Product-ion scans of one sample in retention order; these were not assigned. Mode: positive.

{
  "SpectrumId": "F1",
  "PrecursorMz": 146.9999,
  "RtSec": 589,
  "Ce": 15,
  "mz": [81.137,102.174,109.650,135.755],
  "intensity": [100,13,16,14]
}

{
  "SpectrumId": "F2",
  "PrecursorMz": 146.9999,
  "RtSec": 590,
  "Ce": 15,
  "mz": [78.051,83.285,132.093,132.097],
  "intensity": [63,35,98,100]
}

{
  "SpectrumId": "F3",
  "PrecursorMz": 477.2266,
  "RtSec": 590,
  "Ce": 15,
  "mz": [100.069,102.885,110.012,149.090,177.076,196.119,207.089,223.089,224.110,236.105,278.219,280.136,281.117,281.136,282.112,342.311,356.264,366.421,382.826,392.780,393.217,402.155,402.240,418.155,418.198,419.161,420.136,420.161,423.797,447.726,451.248,456.813,466.385,472.314,477.223,477.233],
  "intensity": [6,11,6,21,7,8,7,6,18,14,10,7,9,13,6,7,11,6,8,6,8,9,6,100,11,27,8,16,18,11,6,8,7,6,21,27]
}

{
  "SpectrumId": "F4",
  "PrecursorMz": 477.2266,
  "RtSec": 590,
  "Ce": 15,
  "mz": [64.095,91.046,93.061,107.041,112.070,118.041,121.930,138.013,149.085,161.080,179.112,206.101,263.867,266.769,280.133,300.069,314.363,328.122,333.826,346.949,358.103,362.807,369.172,374.135,392.219,394.050,400.147,403.428,412.735,418.158,419.161,420.143,420.166,438.370,453.286,477.231],
  "intensity": [6,4,4,10,8,5,4,4,6,4,6,5,5,6,18,4,5,6,5,6,4,9,6,6,7,8,5,7,6,100,23,8,4,5,5,21]
}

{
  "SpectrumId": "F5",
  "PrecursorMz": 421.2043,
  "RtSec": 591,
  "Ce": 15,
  "mz": [51.904,96.878,112.024,118.901,121.056,122.051,163.193,169.080,172.808,183.925,189.041,196.082,199.248,208.126,224.113,252.049,260.922,270.020,276.810,281.036,295.887,333.661,336.854,343.261,360.951,361.165,362.135,363.140,364.193,387.118,387.275,392.329,400.847,404.345,411.934,418.407],
  "intensity": [19,22,14,12,15,14,24,16,14,16,27,12,15,25,48,12,18,34,19,15,12,28,14,16,14,12,100,52,14,13,16,13,12,19,15,15]
}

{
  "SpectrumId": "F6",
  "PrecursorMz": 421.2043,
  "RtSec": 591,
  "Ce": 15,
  "mz": [84.038,84.075,97.058,106.973,120.001,136.995,138.937,139.064,156.967,168.052,173.032,178.107,179.116,189.048,193.107,196.126,224.112,244.872,268.130,279.152,288.152,298.209,361.174,362.138,363.117,363.136,363.145,364.140,364.199,365.132,365.182,366.158,398.282,403.931,405.138,421.207],
  "intensity": [10,9,7,12,6,16,5,4,4,4,5,7,8,7,11,9,33,4,6,5,5,7,6,100,5,6,13,12,8,11,6,5,5,5,5,8]
}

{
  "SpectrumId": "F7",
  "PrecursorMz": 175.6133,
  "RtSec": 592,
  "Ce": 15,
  "mz": [96.004,96.113,104.001,108.071,119.973,120.158,125.127,130.983,143.136,143.818,145.924,155.876],
  "intensity": [48,44,30,58,35,37,62,100,46,40,52,37]
}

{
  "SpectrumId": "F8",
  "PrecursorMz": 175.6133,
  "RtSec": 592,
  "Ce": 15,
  "mz": [116.967,146.999,152.096,156.191,160.040],
  "intensity": [69,37,24,34,100]
}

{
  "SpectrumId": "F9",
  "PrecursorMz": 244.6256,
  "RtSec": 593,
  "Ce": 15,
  "mz": [70.039,117.138,126.008,134.154,149.024,149.176,170.067,184.165,187.918,189.049,190.120,201.035,204.970,215.929,231.801,232.285,233.264,238.749],
  "intensity": [31,43,43,23,58,20,34,28,99,28,38,20,100,69,59,43,66,36]
}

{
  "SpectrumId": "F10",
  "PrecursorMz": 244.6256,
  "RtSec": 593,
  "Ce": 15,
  "mz": [91.048,133.094,150.082,155.081,189.043,193.964,204.193,224.082],
  "intensity": [52,68,45,55,100,48,32,70]
}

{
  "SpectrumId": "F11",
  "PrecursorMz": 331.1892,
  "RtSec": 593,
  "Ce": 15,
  "mz": [79.049,84.037,117.051,124.070,125.098,126.100,166.099,171.100,205.034,206.136,207.056,213.113,218.975,219.129,231.064,233.062,238.128,262.141,269.302,272.121,290.171,291.103,291.115,292.116,297.123,305.064,319.148,320.162,324.161],
  "intensity": [14,13,33,43,100,12,17,38,12,18,25,55,29,11,59,35,29,52,22,17,20,35,85,19,23,17,17,41,19]
}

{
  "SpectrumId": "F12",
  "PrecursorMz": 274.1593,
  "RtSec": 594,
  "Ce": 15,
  "mz": [54.980,68.023,68.996,79.048,79.980,92.090,96.947,98.052,99.095,119.042,119.061,121.101,123.056,127.084,131.832,136.068,143.078,143.892,148.064,150.044,158.166,165.071,167.011,178.016,179.075,185.063,196.154,208.098,209.849,215.088,215.095,228.157,231.867,255.035,256.819,268.274],
  "intensity": [31,22,15,15,15,38,15,42,56,40,22,18,30,24,47,44,29,26,37,40,17,25,23,22,19,45,25,26,18,18,59,30,58,100,26,23]
}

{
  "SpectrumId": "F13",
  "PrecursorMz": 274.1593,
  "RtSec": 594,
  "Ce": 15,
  "mz": [58.061,78.981,84.039,95.079,97.047,102.097,117.129,120.045,121.056,124.067,124.104,126.084,137.062,140.096,142.076,145.087,151.087,153.947,155.072,167.057,175.081,178.109,185.067,190.112,205.257,206.101,215.959,223.042,224.077,225.146,226.839,229.934,251.113,252.107,263.119,268.750],
  "intensity": [30,52,23,20,39,29,41,24,18,39,28,29,23,21,33,22,37,21,19,22,70,22,19,17,25,20,33,18,16,36,30,68,22,100,29,80]
}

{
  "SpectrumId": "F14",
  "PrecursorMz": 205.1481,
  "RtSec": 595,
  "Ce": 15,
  "mz": [64.990,66.083,91.050,109.148,123.073,123.108,126.126,129.832,134.063,143.106,143.120,143.834,146.078,151.867,164.058,178.074,183.064,189.040,190.180,191.049],
  "intensity": [80,45,54,23,69,49,57,86,74,32,48,35,78,34,60,34,25,48,100,45]
}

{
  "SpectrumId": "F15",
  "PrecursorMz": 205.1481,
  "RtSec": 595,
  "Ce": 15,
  "mz": [70.060,100.106,105.061,137.069,143.109,147.082,149.047,164.060,178.077,178.780],
  "intensity": [57,24,68,43,100,54,24,54,51,24]
}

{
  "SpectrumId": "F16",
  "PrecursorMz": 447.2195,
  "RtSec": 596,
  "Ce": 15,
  "mz": [91.048,95.079,109.032,109.093,112.069,138.089,165.079,165.098,194.139,209.909,217.213,222.133,223.124,223.137,232.206,249.141,253.136,268.132,353.119,360.741,380.290,387.165,388.151,388.171,389.144,389.153,389.165,390.126,390.150,390.172,391.157,395.377,407.671,413.397,442.744,447.221],
  "intensity": [2,4,5,2,3,2,5,2,3,2,2,38,3,10,3,7,3,3,2,3,3,29,100,11,5,14,7,3,2,3,3,3,3,3,2,16]
}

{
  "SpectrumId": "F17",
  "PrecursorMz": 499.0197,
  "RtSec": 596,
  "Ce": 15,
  "mz": [99.063,179.106,185.092,218.151,221.119,231.947,234.006,248.109,254.070,262.170,278.088,283.827,287.159,289.181,290.912,319.182,327.719,334.123,341.091,350.148,383.170,416.917,437.389,440.105,440.186,440.196,441.180,441.197,444.162,444.175,444.203,453.911,457.772,468.945,480.301,484.048],
  "intensity": [46,56,25,28,30,25,60,38,41,26,28,47,27,26,49,25,23,32,28,25,32,36,64,27,83,95,77,45,25,65,50,23,33,47,66,100]
}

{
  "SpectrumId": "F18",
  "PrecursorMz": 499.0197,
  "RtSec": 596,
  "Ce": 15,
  "mz": [99.061,112.068,119.073,124.072,147.070,150.015,152.058,177.031,178.123,179.029,207.053,279.148,288.140,298.684,321.977,329.082,332.205,341.373,361.167,381.670,418.133,433.175,435.440,435.736,437.124,440.186,441.173,441.191,441.217,442.110,443.190,444.134,444.172,444.185,453.203,468.753],
  "intensity": [56,27,23,28,24,29,21,30,22,38,27,100,32,17,94,24,36,21,28,50,17,21,18,22,17,41,47,82,31,41,17,17,77,49,46,37]
}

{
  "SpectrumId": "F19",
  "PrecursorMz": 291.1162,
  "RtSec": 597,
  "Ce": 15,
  "mz": [69.037,88.070,93.065,109.057,110.061,114.100,117.096,121.056,123.003,125.097,125.101,138.133,146.997,148.101,151.012,161.035,164.922,166.074,169.910,171.101,171.138,172.100,175.013,185.104,189.047,192.048,211.975,216.049,224.067,224.080,231.903,234.095,249.741,256.952,267.079,291.117],
  "intensity": [8,11,13,10,10,17,16,11,10,28,56,10,10,16,17,12,9,9,10,39,16,19,24,8,19,11,22,8,11,18,30,12,8,24,10,100]
}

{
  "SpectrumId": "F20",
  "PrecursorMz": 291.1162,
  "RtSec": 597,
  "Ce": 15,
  "mz": [78.979,93.062,97.937,99.950,107.042,110.086,113.035,114.113,125.099,125.163,126.099,126.103,126.132,171.097,187.026,188.029,189.040,189.046,190.048,210.093,214.036,215.879,216.053,223.742,233.113,234.102,234.164,259.100,291.117],
  "intensity": [19,4,5,6,4,6,4,4,100,5,4,8,4,17,4,5,10,48,14,5,7,10,8,10,8,12,4,5,53]
}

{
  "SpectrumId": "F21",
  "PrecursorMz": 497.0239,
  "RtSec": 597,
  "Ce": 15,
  "mz": [140.005,155.839,162.011,181.212,188.062,208.059,238.152,245.894,261.991,262.271,271.724,286.173,293.690,296.973,302.336,303.968,318.813,325.022,332.903,350.856,365.764,371.334,372.234,397.951,404.127,404.157,406.477,407.667,410.769,415.325,434.285,440.185,440.197,442.269,451.466,468.350],
  "intensity": [46,40,47,39,30,43,36,63,30,32,89,52,45,42,39,32,36,53,50,30,36,33,30,32,32,38,39,39,34,58,36,100,61,30,46,32]
}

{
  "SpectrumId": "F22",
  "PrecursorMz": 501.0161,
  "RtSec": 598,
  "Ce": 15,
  "mz": [120.985,143.930,156.070,175.105,178.110,191.106,219.134,243.072,245.150,281.268,285.071,306.157,332.843,370.319,380.772,382.047,388.148,394.031,398.172,409.009,426.157,426.176,434.404,441.174,441.192,444.142,444.164,444.183,445.167,445.177,448.413,463.239,484.172,488.215,491.436,492.834],
  "intensity": [14,13,10,28,10,23,13,14,11,11,11,9,9,13,12,15,11,14,8,8,14,9,10,12,10,9,17,100,22,10,12,16,18,12,9,10]
}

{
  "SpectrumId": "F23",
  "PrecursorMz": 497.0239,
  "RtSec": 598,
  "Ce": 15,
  "mz": [70.061,177.031,189.048,190.054,224.079,238.128,251.170,256.160,282.288,298.090,304.880,317.167,318.161,323.794,393.221,397.155,398.961,415.376,437.142,440.186,440.197,441.164,441.255,443.455,445.420,467.299,469.070,481.199],
  "intensity": [84,21,25,29,33,30,63,55,82,68,37,25,41,42,34,51,38,22,37,32,83,37,37,21,25,100,37,30]
}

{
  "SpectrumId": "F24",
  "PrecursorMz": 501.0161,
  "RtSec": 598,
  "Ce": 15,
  "mz": [114.085,125.097,137.109,150.082,151.111,161.046,168.089,177.107,193.124,196.122,202.108,219.134,219.141,229.032,257.081,306.148,306.179,320.171,320.820,346.099,364.185,389.152,402.177,402.433,408.151,441.174,442.202,442.700,443.184,443.196,444.167,444.182,445.173,446.173,446.190,451.710],
  "intensity": [11,15,11,56,14,12,14,26,15,14,13,18,23,31,30,32,11,15,13,10,22,46,23,10,11,24,15,15,21,17,43,100,44,27,11,18]
}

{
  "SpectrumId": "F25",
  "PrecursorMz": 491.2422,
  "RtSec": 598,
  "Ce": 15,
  "mz": [74.055,109.058,121.093,153.103,191.092,219.084,220.122,236.114,266.155,276.070,276.138,294.148,295.151,302.902,307.908,312.152,322.828,323.669,372.000,386.170,414.164,419.443,432.173,433.165,433.177,434.179,435.177,438.668,440.000,447.267,491.239],
  "intensity": [3,2,7,4,3,2,2,2,7,2,9,26,4,2,2,3,2,2,2,8,11,2,100,4,19,4,3,2,2,3,30]
}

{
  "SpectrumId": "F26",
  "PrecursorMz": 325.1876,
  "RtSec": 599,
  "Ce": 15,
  "mz": [79.048,87.020,94.059,95.945,96.014,110.053,136.103,144.071,147.071,155.041,171.037,173.012,178.925,187.032,193.093,204.086,204.129,207.104,210.134,217.106,220.117,223.103,238.123,238.128,263.059,266.114,266.122,267.118,267.125,268.125,270.110,271.811,292.723,295.681,314.681,325.191],
  "intensity": [31,38,26,61,41,19,18,16,18,12,13,16,20,28,17,19,16,13,19,19,26,14,16,39,13,100,56,21,30,37,16,15,14,50,13,75]
}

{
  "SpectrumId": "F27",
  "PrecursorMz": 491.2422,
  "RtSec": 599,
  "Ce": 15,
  "mz": [107.078,119.078,135.071,145.089,155.115,163.097,173.083,187.049,190.109,191.092,219.085,220.088,249.153,266.154,269.270,276.140,294.149,295.151,344.131,386.181,387.178,412.444,414.161,419.924,432.172,433.167,433.178,434.178,437.318,491.243],
  "intensity": [3,3,4,3,3,2,2,2,3,10,3,3,2,4,2,14,24,3,4,3,2,3,12,2,100,16,28,5,2,41]
}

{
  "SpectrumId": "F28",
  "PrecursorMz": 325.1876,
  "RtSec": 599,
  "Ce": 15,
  "mz": [55.073,67.050,86.053,96.012,97.091,110.097,111.073,138.046,148.104,153.079,154.073,162.117,164.176,165.080,182.065,182.071,183.072,189.041,194.113,199.103,208.105,209.116,210.134,211.079,224.115,238.127,238.137,239.128,266.120,267.120,267.156,268.136,269.141,279.105,282.098,289.241],
  "intensity": [8,11,6,6,7,7,10,7,6,13,5,5,5,9,7,13,6,5,6,11,6,6,11,5,13,20,7,5,100,18,11,10,6,5,9,11]
}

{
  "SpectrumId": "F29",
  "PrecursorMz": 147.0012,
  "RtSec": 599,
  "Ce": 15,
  "mz": [58.935,79.049,80.108,82.062,98.094,116.986],
  "intensity": [100,49,39,89,50,92]
}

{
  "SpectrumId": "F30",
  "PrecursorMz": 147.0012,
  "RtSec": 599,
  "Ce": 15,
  "mz": [58.185,119.957,134.050],
  "intensity": [100,95,91]
}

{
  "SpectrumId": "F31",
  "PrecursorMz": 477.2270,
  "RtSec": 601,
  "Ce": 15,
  "mz": [123.072,146.999,151.047,162.973,194.103,218.105,221.875,222.093,223.101,224.115,226.243,227.787,231.837,257.714,276.731,280.129,298.820,303.333,316.725,323.105,341.213,360.029,384.162,401.154,412.846,418.158,418.170,419.159,419.322,421.717,435.325,439.132,452.254,454.166,466.111,477.222],
  "intensity": [13,14,11,19,21,29,11,13,12,28,17,11,13,12,15,15,11,16,12,19,26,14,14,18,17,100,25,21,11,20,14,15,12,23,12,34]
}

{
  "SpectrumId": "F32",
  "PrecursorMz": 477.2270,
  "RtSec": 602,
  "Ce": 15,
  "mz": [112.065,119.076,121.092,136.076,138.944,148.104,149.090,163.061,175.064,178.112,180.090,194.104,222.098,224.113,235.133,238.262,252.143,253.139,280.132,280.142,283.118,298.141,314.680,333.178,335.040,372.157,374.141,386.980,389.193,400.149,401.145,418.158,419.161,420.139,421.133,477.227],
  "intensity": [4,4,8,3,4,3,7,4,12,4,6,5,10,9,8,4,16,7,6,9,8,6,4,8,4,5,4,12,6,6,8,100,25,5,4,41]
}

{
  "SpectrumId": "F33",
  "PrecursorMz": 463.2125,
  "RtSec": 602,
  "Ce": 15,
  "mz": [76.092,95.041,111.073,120.071,125.088,135.071,162.079,174.115,180.090,189.041,194.139,199.081,203.059,217.032,226.076,238.128,266.113,266.119,267.122,268.134,309.157,310.001,377.217,386.141,388.152,404.136,404.147,405.151,405.199,406.124,411.156,415.200,422.862,424.687,429.169,463.215],
  "intensity": [8,7,18,5,5,7,12,8,5,5,8,10,7,5,6,10,6,32,25,7,6,4,4,8,4,32,100,35,5,5,5,21,19,14,5,62]
}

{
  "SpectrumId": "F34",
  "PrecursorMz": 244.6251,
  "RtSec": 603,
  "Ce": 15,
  "mz": [74.092,84.077,93.063,113.005,126.084,127.929,143.063,155.118,160.033,161.893,166.855,169.083,169.156,179.181,187.153,197.180,198.094,198.796,206.161,207.012,207.056,221.033,224.076,224.082,228.878,238.064,239.919],
  "intensity": [26,60,72,36,100,49,78,31,27,57,64,27,45,49,52,51,40,64,52,36,31,58,67,88,48,31,34]
}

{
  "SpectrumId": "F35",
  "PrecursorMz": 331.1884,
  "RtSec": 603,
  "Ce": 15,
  "mz": [67.050,92.052,96.088,99.063,108.072,112.071,125.097,127.114,134.085,135.080,142.069,146.086,165.090,172.010,178.071,184.938,188.131,191.039,204.116,206.230,223.013,223.130,226.076,231.065,238.132,242.137,245.096,247.164,250.068,259.085,272.121,287.278,291.115,292.114,306.149,317.120],
  "intensity": [15,22,12,18,13,21,85,15,16,26,62,40,16,29,31,12,17,41,72,13,11,15,17,28,31,22,21,22,19,15,20,24,100,24,18,22]
}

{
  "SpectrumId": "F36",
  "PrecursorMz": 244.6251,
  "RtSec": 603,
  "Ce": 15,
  "mz": [83.055,99.019,99.438,111.505,136.063,196.581,196.735,211.311],
  "intensity": [100,42,19,45,28,26,24,20]
}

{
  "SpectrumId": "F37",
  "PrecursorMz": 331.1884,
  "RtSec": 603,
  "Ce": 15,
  "mz": [95.043,95.053,99.060,112.069,113.073,125.094,125.099,125.104,129.980,133.133,147.071,148.076,152.084,159.071,168.090,178.070,180.087,199.099,207.015,214.101,223.229,231.283,264.991,272.118,272.757,273.124,291.110,291.117,294.196,302.166,310.307,312.158,314.359,315.121,317.108,325.157],
  "intensity": [17,17,19,13,16,13,69,12,17,12,19,22,58,12,12,38,37,28,22,15,14,14,13,66,25,100,83,59,12,47,13,14,70,19,18,22]
}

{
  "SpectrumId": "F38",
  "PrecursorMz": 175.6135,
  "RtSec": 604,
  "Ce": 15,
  "mz": [60.920,94.881,96.006,97.995,127.109,135.151,143.883,147.002,149.069,151.946,157.840,159.144,167.173],
  "intensity": [49,100,32,40,27,56,83,39,81,54,39,42,76]
}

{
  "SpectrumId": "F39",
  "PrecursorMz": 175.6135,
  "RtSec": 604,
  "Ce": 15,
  "mz": [56.272,86.447,103.014,120.546,140.384,152.298,152.671,164.028],
  "intensity": [18,100,40,25,55,35,44,49]
}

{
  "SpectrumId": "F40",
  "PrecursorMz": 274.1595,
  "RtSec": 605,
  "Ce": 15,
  "mz": [59.949,61.072,75.021,82.963,96.988,97.078,98.897,117.129,118.134,125.099,131.942,138.976,142.941,152.096,155.080,166.864,167.956,170.005,178.072,181.082,191.174,198.986,207.787,217.973,226.888,228.005,231.005,232.030,238.034,243.091,247.103,252.048,252.106,252.111,259.760,263.115],
  "intensity": [17,17,23,43,39,30,18,23,17,29,18,22,70,19,77,23,57,26,17,35,18,33,35,100,37,41,20,32,20,23,41,23,46,42,39,21]
}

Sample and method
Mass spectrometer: Waters SYNAPT G2-S
